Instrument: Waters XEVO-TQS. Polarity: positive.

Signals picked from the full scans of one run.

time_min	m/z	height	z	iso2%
1.89	112.616	2.7e6	-	-
1.92	84.693	5.0e6	-	-
1.92	127.794	4.7e6	-	-
1.92	177.169	3.4e6	-	-
1.92	176.785	3.4e6	-	-
1.92	151.233	3.1e6	-	-
1.92	153.858	2.8e6	-	-
1.92	222.763	2.5e6	-	-
1.95	388.351	2.2e7	-	-
1.95	388.287	2.1e7	-	-
1.95	387.967	2.0e7	-	-
1.95	387.839	1.6e7	-	-
1.95	111.271	1.1e7	-	-
1.95	141.755	3.3e6	-	-
1.95	142.972	2.4e6	-	-
1.99	110.887	1.3e7	-	-
1.99	110.951	1.2e7	-	-
1.99	110.823	1.2e7	-	-
1.99	111.143	1.1e7	-	-
1.99	111.015	1.1e7	-	-
1.99	110.759	1.1e7	-	-
1.99	111.207	1.0e7	-	-
1.99	111.079	1.0e7	-	-
1.99	111.335	1.0e7	-	-
1.99	110.695	9.9e6	-	-
1.99	111.399	8.1e6	-	-
1.99	110.631	7.8e6	-	-
1.99	110.567	7.7e6	-	-
1.99	111.783	5.2e6	-	-
1.99	192.218	4.6e6	-	-
1.99	111.463	3.7e6	-	-
1.99	192.346	3.5e6	-	-
1.99	220.970	3.1e6	-	-
1.99	178.514	3.1e6	-	-
1.99	154.243	2.9e6	-	-
1.99	82.964	2.9e6	-	-
1.99	178.834	2.8e6	-	-
1.99	122.094	2.8e6	-	-
1.99	83.092	2.7e6	-	-
1.99	117.611	2.5e6	-	-
1.99	223.596	2.3e6	-	-
2.02	130.868	2.8e7	-	-
2.02	130.932	2.6e7	-	-
2.02	111.719	4.9e6	-	-
2.02	192.282	4.9e6	-	-
2.02	142.075	3.8e6	-	-
2.02	142.203	3.0e6	-	-
2.02	146.366	2.9e6	-	-
2.02	181.972	2.9e6	-	-
2.02	125.552	2.8e6	-	-
2.02	121.838	2.8e6	-	-
2.02	222.827	2.4e6	-	-
2.02	177.105	2.3e6	-	-
2.06	293.137	3.3e6	-	-
2.06	220.778	2.4e6	-	-
2.06	181.844	2.1e6	-	-
2.09	125.937	8.9e6	-	-
2.09	126.257	8.5e6	-	-
2.09	126.065	8.2e6	-	-
2.09	125.809	8.1e6	-	-
2.09	126.193	8.1e6	-	-
2.09	125.745	6.7e6	-	-
2.09	133.686	2.6e6	-	-
2.09	101.344	2.5e6	-	-
2.12	87.639	3.1e6	-	-
2.12	145.469	2.9e6	-	-
2.12	141.947	2.8e6	-	-
2.12	141.819	2.7e6	-	-
2.12	146.110	2.7e6	-	-
2.12	113.641	2.7e6	-	-
2.12	233.970	2.5e6	-	-
2.12	128.562	2.5e6	-	-
2.12	145.789	2.2e6	-	-
2.16	87.127	7.4e6	-	-
2.16	149.055	6.2e6	-	-
2.16	148.607	6.2e6	-	-
2.16	148.735	5.5e6	-	-
2.16	112.680	4.0e6	-	-
2.16	193.755	3.7e6	-	-
2.16	222.891	3.6e6	-	-
2.16	170.637	3.3e6	-	-
2.16	222.699	3.0e6	-	-
2.16	235.571	2.8e6	-	-
2.16	145.982	2.2e6	-	-
2.19	148.671	7.4e6	-	-
2.19	149.120	6.5e6	-	-
2.19	148.799	6.3e6	-	-
2.19	85.077	5.6e6	-	-
2.19	148.991	5.5e6	-	-
2.19	149.312	5.5e6	-	-
2.19	149.248	4.9e6	-	-
2.19	149.184	4.3e6	-	-
2.19	148.543	3.5e6	-	-
2.19	68.554	3.3e6	-	-
2.19	293.201	3.1e6	-	-
2.19	236.211	2.9e6	-	-
2.19	172.302	2.0e6	-	-
2.23	148.863	8.3e6	-	-
2.23	87.191	6.6e6	-	-
2.23	148.927	6.6e6	-	-
2.23	86.999	6.1e6	-	-
2.23	86.550	3.9e6	-	-
2.23	194.459	3.2e6	-	-
2.23	151.041	3.0e6	-	-
2.23	282.828	2.4e6	-	-
2.26	216.680	3.2e6	-	-
2.26	100.832	2.7e6	-	-
2.29	217.128	5.1e6	-	-
2.29	217.000	5.0e6	-	-
2.29	217.064	5.0e6	-	-
2.29	217.256	4.8e6	-	-
2.29	217.192	4.7e6	-	-
2.29	217.384	4.6e6	-	-
2.29	216.936	4.3e6	-	-
2.29	217.320	4.1e6	-	-
2.29	216.872	3.8e6	-	-
2.29	216.744	3.7e6	-	-
2.29	233.906	3.6e6	-	-
2.29	223.212	3.4e6	-	-
2.29	227.566	2.8e6	-	-
2.29	139.962	2.4e6	-	-
2.33	453.403	8.6e7	-	-
2.33	453.339	8.5e7	-	-
2.33	453.211	8.3e7	-	-
2.33	453.275	8.0e7	-	-
2.33	453.147	7.7e7	-	-
2.33	453.531	7.7e7	-	-
2.33	453.083	7.6e7	-	-
2.33	453.467	7.3e7	-	-
2.33	453.019	6.8e7	-	-
2.33	452.891	6.7e7	-	-
2.33	453.595	6.4e7	-	-
2.33	453.659	5.1e7	-	-
2.33	216.808	5.6e6	-	-
2.33	109.158	5.3e6	-	-
2.33	129.139	4.5e6	-	-
2.33	109.094	4.3e6	-	-
2.33	193.691	4.2e6	-	-
2.33	109.030	3.8e6	-	-
2.33	108.837	3.7e6	-	-
2.33	118.252	3.7e6	-	-
2.33	235.699	3.7e6	-	-
2.33	194.779	3.2e6	-	-
2.33	223.276	3.0e6	-	-
2.33	139.257	2.9e6	-	-
2.33	138.681	2.8e6	-	-
2.33	235.507	2.6e6	-	-
2.36	227.502	7.3e6	-	-
2.36	226.670	5.9e6	-	-
2.36	222.956	3.5e6	-	-
2.36	296.083	3.1e6	-	-
2.36	235.635	2.8e6	-	-
2.36	181.844	2.7e6	-	-
2.36	182.164	2.6e6	-	-
2.36	134.070	2.4e6	-	-
2.36	238.836	2.2e6	-	-
2.40	112.104	5.5e6	-	-
2.40	111.783	4.4e6	-	-
2.40	293.265	3.3e6	-	-
2.40	181.780	3.2e6	-	-
2.40	221.291	3.0e6	-	-
2.40	223.020	2.7e6	-	-
2.40	173.006	2.6e6	-	-
2.40	233.714	2.5e6	-	-
2.43	113.128	8.3e6	-	-
2.43	112.296	7.2e6	-	-
2.43	112.936	7.0e6	-	-
2.43	112.808	5.3e6	-	-
2.43	129.907	5.2e6	-	-
2.43	112.744	4.7e6	-	-
2.43	130.099	4.2e6	-	-
2.43	112.616	4.1e6	-	-
2.43	111.847	4.0e6	-	-
2.43	152.898	3.3e6	-	-
2.43	152.770	3.3e6	-	-
2.43	130.227	3.3e6	-	-
2.43	223.084	3.2e6	-	-
2.43	129.779	3.2e6	-	-
2.43	179.218	3.1e6	-	-
2.43	178.962	2.8e6	-	-
2.43	145.853	2.6e6	-	-
2.43	296.019	2.6e6	-	-
2.43	123.951	2.5e6	-	-
2.43	198.942	2.3e6	-	-
2.46	129.715	4.8e6	-	-
2.46	129.971	4.7e6	-	-
2.46	129.843	4.6e6	-	-
2.46	130.163	4.4e6	-	-
2.46	130.292	4.0e6	-	-
2.46	130.035	3.9e6	-	-
2.46	181.908	3.2e6	-	-
2.46	195.164	3.2e6	-	-
2.46	234.034	2.9e6	-	-
2.46	295.955	2.4e6	-	-
2.46	178.898	2.3e6	-	-
2.46	235.250	2.2e6	-	-
2.46	295.891	2.1e6	-	-
2.50	220.842	4.0e6	-	-
2.50	145.661	2.2e6	-	-
2.53	112.872	7.7e6	-	-
